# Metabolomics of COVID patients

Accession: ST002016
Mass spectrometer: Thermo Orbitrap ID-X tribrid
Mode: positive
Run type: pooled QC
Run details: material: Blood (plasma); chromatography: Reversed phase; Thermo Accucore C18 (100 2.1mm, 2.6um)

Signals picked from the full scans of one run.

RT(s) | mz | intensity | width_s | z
235 | 127.0867 | 1.9e5 | 7 | -
236 | 334.1861 | 5.8e5 | 5 | 1
236 | 369.0246 | 1.7e5 | 36 | -
237 | 290.1601 | 6.1e5 | 5 | -
237 | 214.1187 | 3.6e5 | 5 | -
237 | 279.1341 | 2.7e5 | 6 | -
237 | 256.0751 | 2.5e5 | 5 | -
238 | 157.0835 | 1.9e6 | 5 | 1
238 | 102.0551 | 1.8e6 | 10 | 1
238 | 219.0541 | 9.6e5 | 5 | 1
238 | 293.1064 | 7.1e5 | 47 | -
238 | 110.0602 | 1.3e6 | 5 | 1
238 | 248.0952 | 1.1e6 | 4 | 1
238 | 235.0854 | 6.2e5 | 23 | -
238 | 228.1343 | 1.7e5 | 4 | -
239 | 236.0230 | 2.0e6 | 4 | 1
239 | 245.0632 | 4.3e5 | 6 | -
239 | 191.0815 | 2.7e5 | 5 | -
239 | 302.1963 | 2.5e5 | 5 | -
239 | 223.1079 | 1.8e5 | 4 | -
239 | 253.9960 | 1.6e5 | 3 | -
239 | 174.0526 | 1.6e6 | 4 | 1
239 | 108.0446 | 6.5e5 | 5 | -
239 | 197.1285 | 5.3e5 | 4 | -
239 | 214.0897 | 3.4e5 | 7 | -
239 | 497.0727 | 2.0e5 | 4 | -
239 | 412.1173 | 1.6e5 | 6 | -
239 | 408.0958 | 1.6e5 | 4 | -
240 | 74.0603 | 1.9e5 | 10 | -
241 | 201.0435 | 4.4e5 | 6 | -
241 | 81.0701 | 1.6e5 | 6 | -
242 | 308.1705 | 2.7e5 | 7 | -
242 | 176.0741 | 1.1e6 | 6 | -
243 | 106.9639 | 2.3e5 | 27 | -
243 | 224.1282 | 2.0e5 | 4 | -
244 | 305.0868 | 2.2e5 | 5 | -
244 | 102.0551 | 1.7e6 | 6 | -
244 | 242.0677 | 5.6e5 | 5 | 2
245 | 293.0882 | 8.6e5 | 16 | -
245 | 196.0605 | 3.1e5 | 6 | -
245 | 481.1322 | 2.8e5 | 5 | -
245 | 166.5277 | 1.9e5 | 10 | -
245 | 453.1616 | 1.7e5 | 4 | -
246 | 121.0285 | 1.2e6 | 5 | 1
246 | 160.1332 | 9.3e5 | 5 | 1
246 | 296.1493 | 7.4e5 | 5 | 1
246 | 142.1227 | 2.0e5 | 5 | -
246 | 201.0870 | 1.5e5 | 32 | -
247 | 219.0877 | 5.3e5 | 11 | 1
247 | 380.0950 | 2.3e5 | 6 | -
247 | 257.0745 | 1.6e5 | 12 | -
248 | 98.9844 | 8.1e5 | 23 | -
249 | 371.0199 | 1.4e6 | 41 | -
249 | 160.0605 | 1.3e6 | 18 | -
249 | 293.0885 | 7.7e5 | 17 | -
249 | 235.0855 | 6.3e5 | 14 | -
249 | 304.1755 | 6.2e5 | 5 | 1
249 | 264.6279 | 2.6e5 | 3 | -
250 | 235.0981 | 7.1e5 | 21 | -
250 | 237.1233 | 2.5e5 | 4 | -
250 | 247.1288 | 2.0e5 | 5 | -
250 | 177.0913 | 1.6e5 | 15 | -
251 | 102.0551 | 1.8e6 | 7 | -
251 | 205.0820 | 1.1e6 | 46 | -
251 | 293.1078 | 8.7e5 | 42 | -
251 | 235.0995 | 6.9e5 | 42 | -
251 | 102.1279 | 5.5e5 | 10 | -
251 | 196.0968 | 2.5e5 | 4 | -
251 | 113.0599 | 2.6e5 | 6 | -
252 | 217.0820 | 1.2e6 | 33 | -
252 | 276.1807 | 6.5e5 | 5 | 1
252 | 238.1438 | 3.4e5 | 6 | -
253 | 246.1701 | 5.1e5 | 5 | -
253 | 244.1544 | 1.3e6 | 5 | 1
254 | 84.0446 | 4.7e5 | 60 | -
255 | 293.0905 | 6.9e5 | 14 | -
255 | 91.0545 | 6.1e5 | 7 | -
255 | 253.1183 | 2.6e5 | 5 | -
255 | 111.0442 | 2.6e5 | 5 | -
255 | 231.1704 | 2.4e5 | 5 | -
255 | 83.0494 | 1.8e5 | 4 | -
255 | 370.0238 | 1.7e5 | 15 | -
255 | 580.0945 | 1.6e5 | 41 | -
256 | 137.0962 | 5.1e5 | 6 | -
256 | 95.0858 | 4.6e5 | 5 | -
256 | 173.1303 | 3.7e5 | 4 | -
256 | 109.1013 | 2.7e5 | 5 | -
256 | 101.0599 | 2.0e5 | 5 | -
256 | 169.0472 | 1.5e5 | 4 | -
256 | 181.0720 | 1.7e6 | 2 | -
256 | 119.0857 | 7.9e5 | 12 | -
256 | 126.0915 | 5.7e5 | 6 | -
256 | 155.1067 | 3.9e5 | 5 | -
256 | 278.0304 | 3.8e5 | 7 | -
256 | 304.1505 | 2.7e5 | 8 | -
256 | 115.0755 | 2.4e5 | 4 | -
257 | 359.0070 | 1.7e5 | 12 | -
257 | 175.0314 | 8.4e5 | 43 | -
257 | 522.0892 | 3.1e5 | 12 | -
257 | 125.1075 | 2.9e5 | 4 | -
257 | 143.1180 | 1.6e5 | 6 | -
258 | 102.0552 | 1.8e6 | 8 | -
258 | 207.1105 | 9.5e5 | 6 | 1
258 | 293.1083 | 6.7e5 | 7 | -
258 | 172.1383 | 6.1e5 | 4 | -
258 | 172.1400 | 2.0e5 | 6 | -
258 | 302.1966 | 1.9e5 | 9 | -
258 | 178.0841 | 1.7e5 | 16 | -
258 | 350.0210 | 1.6e5 | 6 | -
258 | 180.0881 | 3.8e5 | 4 | -
258 | 265.0246 | 2.4e5 | 3 | -
258 | 332.0485 | 1.8e5 | 6 | -
259 | 130.1592 | 1.7e6 | 7 | 1
259 | 235.0858 | 4.9e5 | 6 | -
260 | 312.1305 | 1.5e6 | 4 | 1
260 | 304.1757 | 3.5e5 | 5 | -
260 | 293.0804 | 1.7e5 | 5 | -
260 | 202.0865 | 1.9e5 | 4 | -
261 | 426.2121 | 2.7e5 | 4 | -
261 | 130.0652 | 1.1e6 | 3 | -
261 | 247.1290 | 4.0e5 | 5 | -
261 | 155.1543 | 3.3e5 | 8 | -
261 | 142.0652 | 3.2e5 | 5 | -
261 | 166.5277 | 1.6e5 | 11 | -
262 | 206.0945 | 1.8e6 | 5 | 1
262 | 409.1870 | 1.5e6 | 4 | 1
262 | 189.0678 | 7.6e5 | 5 | -
262 | 550.0995 | 5.3e5 | 8 | -
262 | 227.0792 | 4.8e5 | 5 | -
262 | 117.0572 | 4.4e5 | 3 | -
262 | 160.0758 | 3.6e5 | 5 | -
262 | 203.0817 | 2.3e5 | 4 | -
262 | 492.0939 | 2.3e5 | 7 | -
262 | 237.0997 | 2.0e5 | 13 | -
262 | 173.5353 | 1.9e5 | 9 | -
262 | 157.0761 | 1.8e5 | 5 | -
262 | 289.0498 | 1.8e5 | 6 | -
262 | 170.0601 | 9.8e5 | 5 | 1
262 | 236.1282 | 6.0e5 | 4 | -
262 | 143.0729 | 5.4e5 | 4 | -
262 | 115.0543 | 3.7e5 | 4 | -
262 | 221.0922 | 3.3e5 | 5 | -
262 | 407.1716 | 2.3e5 | 4 | -
262 | 237.0872 | 1.6e5 | 5 | -
262 | 156.1020 | 1.5e5 | 4 | -
263 | 242.0943 | 2.3e5 | 4 | -
263 | 374.2074 | 1.4e6 | 4 | 1
263 | 551.1031 | 1.7e5 | 7 | -
264 | 339.2279 | 5.5e5 | 4 | 1
264 | 254.0701 | 2.4e5 | 4 | -
264 | 205.0827 | 9.5e5 | 4 | -
264 | 293.0880 | 6.4e5 | 3 | -
264 | 235.0853 | 5.2e5 | 2 | -
264 | 270.0545 | 2.7e5 | 5 | -
264 | 188.0624 | 2.7e5 | 4 | -
265 | 192.0995 | 4.4e5 | 5 | -
265 | 458.1921 | 4.0e5 | 5 | 1
265 | 467.2388 | 1.6e5 | 4 | -
266 | 284.1493 | 1.8e5 | 4 | -
266 | 205.0822 | 1.2e6 | 2 | -
266 | 207.1493 | 8.2e5 | 7 | -
266 | 293.1072 | 6.9e5 | 11 | -
267 | 367.1499 | 6.3e5 | 7 | -
267 | 334.1862 | 9.5e5 | 9 | 1
267 | 293.0888 | 7.8e5 | 6 | -
267 | 375.2027 | 7.4e5 | 4 | 1
267 | 158.1176 | 5.5e5 | 5 | -
267 | 316.1546 | 3.9e5 | 4 | -
267 | 112.1123 | 2.2e5 | 6 | -
267 | 447.9723 | 1.7e5 | 4 | -
268 | 190.0860 | 1.2e6 | 2 | -
268 | 263.1391 | 2.3e5 | 7 | -
268 | 209.0381 | 4.6e5 | 5 | -
268 | 302.1388 | 1.9e5 | 5 | -
269 | 118.0500 | 2.9e5 | 18 | -
269 | 123.0442 | 2.1e5 | 4 | -
269 | 273.0761 | 2.0e5 | 4 | -
269 | 241.0698 | 1.5e5 | 5 | -
270 | 275.1393 | 1.3e6 | 3 | 2
270 | 363.2004 | 7.7e5 | 4 | 1
270 | 235.0981 | 5.7e5 | 7 | -
270 | 209.0688 | 5.5e5 | 5 | -
270 | 273.0383 | 4.8e5 | 6 | -
270 | 239.0877 | 3.0e5 | 6 | -
270 | 501.1504 | 2.6e5 | 5 | -
270 | 199.0727 | 2.3e5 | 2 | -
270 | 425.1707 | 2.1e5 | 3 | -
270 | 270.0408 | 1.6e5 | 7 | -
270 | 130.0520 | 1.5e5 | 6 | -
270 | 98.0967 | 8.6e5 | 5 | -
270 | 516.1150 | 5.5e5 | 5 | 1
270 | 199.0915 | 3.7e5 | 4 | -
270 | 350.2073 | 2.8e5 | 4 | -
270 | 99.0443 | 2.7e5 | 8 | -
270 | 195.1128 | 2.3e5 | 4 | -
270 | 98.0603 | 1.6e5 | 5 | -
271 | 100.0759 | 1.8e6 | 3 | 1
271 | 121.0649 | 2.7e5 | 8 | -
272 | 254.1387 | 1.8e6 | 4 | 1
272 | 313.1483 | 1.6e5 | 6 | -
272 | 372.0230 | 1.5e5 | 25 | -
272 | 150.1278 | 1.0e6 | 5 | 1
272 | 234.0797 | 3.3e5 | 16 | -
272 | 357.0083 | 2.6e5 | 29 | 1
272 | 293.0820 | 2.5e5 | 2 | -
273 | 205.0820 | 1.4e6 | 118 | -
273 | 250.1109 | 2.2e5 | 5 | -
273 | 100.0759 | 1.9e6 | 3 | -
274 | 160.0605 | 1.4e6 | 27 | -
274 | 132.0445 | 1.3e6 | 5 | 1
274 | 293.0883 | 9.5e5 | 10 | -
274 | 235.0854 | 6.4e5 | 8 | -
274 | 119.0816 | 5.2e5 | 75 | -
274 | 359.0071 | 1.8e5 | 5 | -
275 | 261.1446 | 1.1e6 | 5 | -
275 | 178.0904 | 1.4e6 | 207 | -
276 | 131.0856 | 2.7e5 | 27 | -
276 | 237.0995 | 1.6e5 | 10 | -
277 | 355.0114 | 5.3e5 | 28 | -
277 | 159.0765 | 1.2e6 | 20 | -
277 | 293.1075 | 9.2e5 | 11 | -
277 | 205.1183 | 3.0e5 | 58 | -
277 | 238.1074 | 2.5e5 | 14 | -
277 | 177.0917 | 2.1e5 | 9 | -
278 | 316.1756 | 6.4e5 | 8 | 1
278 | 310.0220 | 1.5e5 | 29 | -
278 | 241.0698 | 1.5e5 | 5 | -
279 | 168.5954 | 1.7e5 | 6 | -
279 | 426.2121 | 9.9e5 | 5 | 1
279 | 98.9844 | 6.4e5 | 26 | -
279 | 172.1332 | 2.6e5 | 12 | -
279 | 273.0283 | 1.7e5 | 5 | -
279 | 252.0728 | 1.5e5 | 4 | -
280 | 384.1149 | 6.0e5 | 5 | 1
280 | 211.0578 | 5.3e5 | 5 | -
280 | 277.1050 | 4.1e5 | 5 | -
280 | 284.2070 | 2.1e5 | 5 | -
280 | 129.0547 | 2.0e5 | 5 | -
280 | 111.0442 | 1.7e5 | 6 | -
280 | 100.0759 | 1.4e6 | 8 | -
280 | 256.1755 | 5.7e5 | 4 | 1
280 | 323.1016 | 2.9e5 | 4 | -
281 | 235.0856 | 6.5e5 | 11 | -
281 | 354.0119 | 3.2e5 | 42 | -
281 | 223.0046 | 2.7e5 | 7 | -
281 | 95.0494 | 1.8e5 | 5 | -
281 | 214.0630 | 1.7e5 | 6 | -
282 | 293.0905 | 9.1e5 | 3 | -
282 | 181.0608 | 7.9e5 | 5 | 1
282 | 270.1549 | 7.9e5 | 5 | -
282 | 291.0844 | 3.8e5 | 4 | -
282 | 298.1861 | 2.3e5 | 5 | -
282 | 115.0886 | 1.7e5 | 4 | -
283 | 298.0970 | 3.7e5 | 5 | -
283 | 235.1173 | 1.7e5 | 6 | -
283 | 88.0395 | 3.8e5 | 54 | -
283 | 291.0755 | 2.6e5 | 5 | -
283 | 115.0755 | 2.3e5 | 5 | -
283 | 198.0438 | 2.2e5 | 6 | -
283 | 227.1755 | 2.2e5 | 3 | -
283 | 412.1966 | 2.0e5 | 5 | -
284 | 136.0734 | 8.9e5 | 7 | 1
284 | 245.0996 | 2.4e5 | 3 | -
284 | 287.1239 | 2.9e5 | 7 | -
284 | 114.0932 | 2.9e5 | 5 | -
284 | 257.0551 | 2.1e5 | 4 | -
284 | 235.0807 | 1.6e5 | 12 | -
284 | 293.1179 | 1.6e5 | 14 | -
285 | 100.0759 | 1.3e6 | 12 | -
285 | 293.1072 | 1.0e6 | 9 | -
285 | 235.0982 | 8.4e5 | 8 | -
285 | 267.0177 | 4.2e5 | 5 | -
285 | 192.0325 | 1.6e5 | 37 | -
285 | 244.6631 | 8.9e5 | 5 | 2
285 | 234.0075 | 3.6e5 | 4 | -
285 | 102.0915 | 2.5e5 | 17 | -
285 | 166.5276 | 2.4e5 | 2 | -
285 | 205.0471 | 1.6e5 | 6 | -
285 | 158.1176 | 1.5e5 | 4 | -
286 | 294.0958 | 8.3e5 | 23 | -
286 | 414.0536 | 4.4e5 | 5 | 1
286 | 342.1547 | 3.2e5 | 7 | -
286 | 177.0916 | 2.0e5 | 13 | -
286 | 235.1035 | 1.8e5 | 7 | -
287 | 148.0393 | 1.6e5 | 6 | -
288 | 160.0605 | 1.7e6 | 10 | -
288 | 426.2121 | 1.1e6 | 5 | 1
288 | 281.1134 | 3.4e5 | 5 | -
288 | 228.0689 | 2.8e5 | 3 | -
288 | 262.1186 | 2.0e5 | 7 | -
289 | 218.0812 | 8.1e5 | 5 | 1
289 | 88.0395 | 4.0e5 | 140 | -
289 | 231.1204 | 1.8e5 | 4 | -
289 | 197.0669 | 2.7e5 | 4 | -
289 | 196.0604 | 1.7e5 | 4 | -
290 | 293.0882 | 1.3e6 | 15 | -
290 | 522.0891 | 3.3e5 | 56 | -
292 | 293.1076 | 1.0e6 | 16 | -
292 | 430.1640 | 2.3e5 | 4 | -
292 | 166.5277 | 1.8e5 | 8 | -
292 | 301.1397 | 2.9e5 | 6 | -
293 | 151.0390 | 1.7e5 | 4 | -
293 | 289.0896 | 1.2e6 | 7 | 1
293 | 254.1751 | 2.3e5 | 4 | -
293 | 293.1195 | 1.5e5 | 15 | -
294 | 434.2172 | 1.1e6 | 4 | 1
294 | 294.0958 | 8.4e5 | 8 | -
294 | 235.0812 | 2.0e5 | 9 | -
294 | 467.1772 | 1.8e5 | 4 | -
294 | 447.9723 | 1.7e5 | 35 | -
294 | 120.1020 | 1.8e5 | 14 | -
295 | 271.1804 | 2.4e5 | 7 | -
295 | 284.1340 | 2.2e5 | 7 | -
295 | 293.0890 | 1.4e6 | 9 | -
296 | 100.0759 | 1.1e6 | 12 | -
296 | 235.0853 | 8.3e5 | 11 | -
296 | 182.0690 | 2.3e5 | 4 | -
296 | 250.1801 | 2.2e5 | 4 | -
296 | 174.1278 | 1.7e5 | 25 | -
297 | 217.0820 | 1.4e6 | 37 | -
297 | 420.2017 | 2.4e5 | 4 | -
297 | 266.1387 | 5.8e5 | 6 | 1
297 | 158.0964 | 2.7e5 | 19 | -
297 | 564.1855 | 1.9e5 | 4 | -
297 | 235.1052 | 1.8e5 | 6 | -
298 | 293.1076 | 1.3e6 | 15 | -
298 | 279.6862 | 2.3e5 | 7 | -
298 | 119.0190 | 1.6e5 | 27 | -
298 | 166.0261 | 1.6e6 | 40 | -
298 | 316.1756 | 5.7e5 | 6 | -
298 | 198.0583 | 2.3e5 | 7 | -
299 | 131.0856 | 2.8e5 | 14 | -
299 | 178.0841 | 1.9e5 | 12 | -
299 | 143.0339 | 1.5e5 | 33 | -
300 | 146.0601 | 1.6e5 | 9 | -
302 | 175.0788 | 1.2e6 | 5 | 1
302 | 192.1053 | 1.1e6 | 5 | 1
302 | 115.0755 | 2.0e5 | 6 | -
303 | 330.1662 | 2.6e5 | 4 | -
303 | 98.9844 | 4.9e5 | 43 | -
304 | 464.0836 | 1.7e5 | 23 | -
304 | 166.5277 | 2.6e5 | 24 | -
305 | 235.0988 | 8.8e5 | 50 | -
305 | 231.1203 | 5.2e5 | 4 | -
305 | 222.0681 | 2.1e5 | 5 | -
305 | 258.1700 | 4.3e5 | 7 | 1
305 | 209.1383 | 3.6e5 | 3 | -
305 | 188.0705 | 1.9e5 | 3 | -
305 | 203.0663 | 1.6e5 | 33 | -
305 | 111.0554 | 1.6e5 | 16 | -
307 | 293.1225 | 1.9e5 | 17 | -
307 | 166.0499 | 1.6e5 | 5 | -
307 | 293.1076 | 1.3e6 | 7 | -
307 | 148.9758 | 1.5e5 | 61 | -
308 | 160.0604 | 1.9e6 | 15 | -
308 | 294.0959 | 9.3e5 | 15 | -
308 | 300.1013 | 5.1e5 | 4 | -
308 | 245.0995 | 3.9e5 | 4 | -
308 | 281.1133 | 2.3e5 | 7 | -
308 | 144.0808 | 4.1e5 | 5 | -
308 | 483.9391 | 3.0e5 | 8 | 3
309 | 195.1492 | 1.7e5 | 6 | -
309 | 296.2143 | 3.1e5 | 4 | 2
310 | 100.0759 | 1.0e6 | 7 | -
310 | 235.0855 | 6.7e5 | 13 | -
310 | 296.1055 | 3.7e5 | 61 | -
310 | 175.5330 | 1.7e5 | 42 | -
311 | 233.1133 | 5.3e5 | 35 | -
311 | 160.0604 | 1.9e6 | 7 | -
311 | 287.1609 | 2.4e5 | 8 | 2
312 | 159.0764 | 1.4e6 | 69 | -
312 | 293.1077 | 1.1e6 | 11 | -
312 | 131.0856 | 2.5e5 | 25 | -
312 | 177.0911 | 1.5e5 | 7 | -
313 | 217.0819 | 1.5e6 | 14 | -
313 | 326.1512 | 3.6e5 | 5 | -
313 | 208.0717 | 3.1e5 | 4 | -
313 | 293.0882 | 1.5e6 | 17 | -
313 | 176.0554 | 4.0e5 | 159 | -
313 | 214.1551 | 2.2e5 | 4 | -
313 | 87.0807 | 1.8e5 | 22 | -
314 | 486.1870 | 1.5e5 | 6 | -
315 | 293.0882 | 1.5e6 | 8 | -
315 | 235.0855 | 8.4e5 | 12 | -
315 | 190.0903 | 6.4e5 | 90 | -
315 | 188.0705 | 1.7e5 | 9 | -
316 | 179.0912 | 1.9e5 | 14 | -
316 | 236.0231 | 1.7e5 | 4 | -
316 | 292.1425 | 1.5e5 | 7 | -
316 | 294.0959 | 8.4e5 | 7 | -
316 | 264.0180 | 7.2e5 | 6 | 1
316 | 162.0550 | 2.0e5 | 5 | -
316 | 237.0994 | 1.8e5 | 7 | -
316 | 74.0603 | 1.7e5 | 24 | -
316 | 525.0681 | 1.7e5 | 4 | -
317 | 202.0475 | 1.7e6 | 6 | 1
317 | 100.0759 | 8.8e5 | 7 | -
317 | 95.0493 | 5.6e5 | 6 | -
317 | 250.0387 | 3.6e5 | 4 | -
317 | 109.0650 | 3.0e5 | 6 | -
